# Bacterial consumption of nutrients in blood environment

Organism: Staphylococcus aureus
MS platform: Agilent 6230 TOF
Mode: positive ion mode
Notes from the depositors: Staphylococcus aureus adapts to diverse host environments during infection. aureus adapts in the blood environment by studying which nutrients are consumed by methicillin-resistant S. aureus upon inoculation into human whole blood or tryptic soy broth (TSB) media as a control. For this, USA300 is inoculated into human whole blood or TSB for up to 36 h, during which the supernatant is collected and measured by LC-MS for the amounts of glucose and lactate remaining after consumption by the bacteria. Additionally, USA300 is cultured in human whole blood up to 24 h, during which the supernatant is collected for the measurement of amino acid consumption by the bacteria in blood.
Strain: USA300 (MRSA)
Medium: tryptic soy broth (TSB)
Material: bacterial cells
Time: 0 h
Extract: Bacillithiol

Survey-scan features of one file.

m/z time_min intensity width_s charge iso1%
249.162 2.73 4.5e4 9 - -
311.138 2.75 7.3e4 9 1 15
284.103 2.85 6.2e4 9 - -
279.163 3.00 3.7e4 143 - -
537.515 3.11 8.8e4 119 - -
384.351 3.11 6.1e4 186 - -
731.485 3.13 4.9e4 108 - -
353.125 3.26 1.5e5 217 1 20
123.056 3.30 9.1e5 9 - -
164.084 3.30 9.5e4 9 - -
181.101 3.30 4.2e4 8 - -
409.188 3.31 1.6e5 213 - -
551.507 3.48 6.8e4 106 - -
172.125 3.48 3.7e4 196 - -
75.077 3.56 4.3e4 27 - -
745.500 3.68 4.7e4 119 - -
847.552 3.68 3.7e4 13 1 53
75.096 3.71 4.5e4 27 - -
384.158 3.80 7.5e4 332 - -
259.108 3.80 3.8e4 11 - -
399.309 3.93 5.8e4 372 - -
847.552 4.00 4.7e4 10 1 52
101.071 4.01 1.8e6 193 - -
565.538 4.06 4.7e4 152 - -
121.117 4.16 7.2e4 15 - -
475.329 4.33 1.9e5 10 - -
453.348 4.33 3.8e4 11 1 36
123.094 4.38 4.0e4 42 - -
124.086 4.48 9.5e4 115 - -
133.092 4.53 6.6e4 11 - -
759.516 4.58 3.6e4 157 - -
475.329 4.60 2.3e5 9 1 38
453.348 4.60 3.9e4 10 1 35
250.097 4.61 7.7e4 23 - -
151.091 4.61 4.2e4 17 - -
144.983 4.65 6.9e4 99 - -
179.096 4.66 4.9e4 283 - -
186.061 4.68 4.0e4 87 - -
278.215 4.70 5.7e4 259 - -
178.126 4.73 4.3e4 54 - -
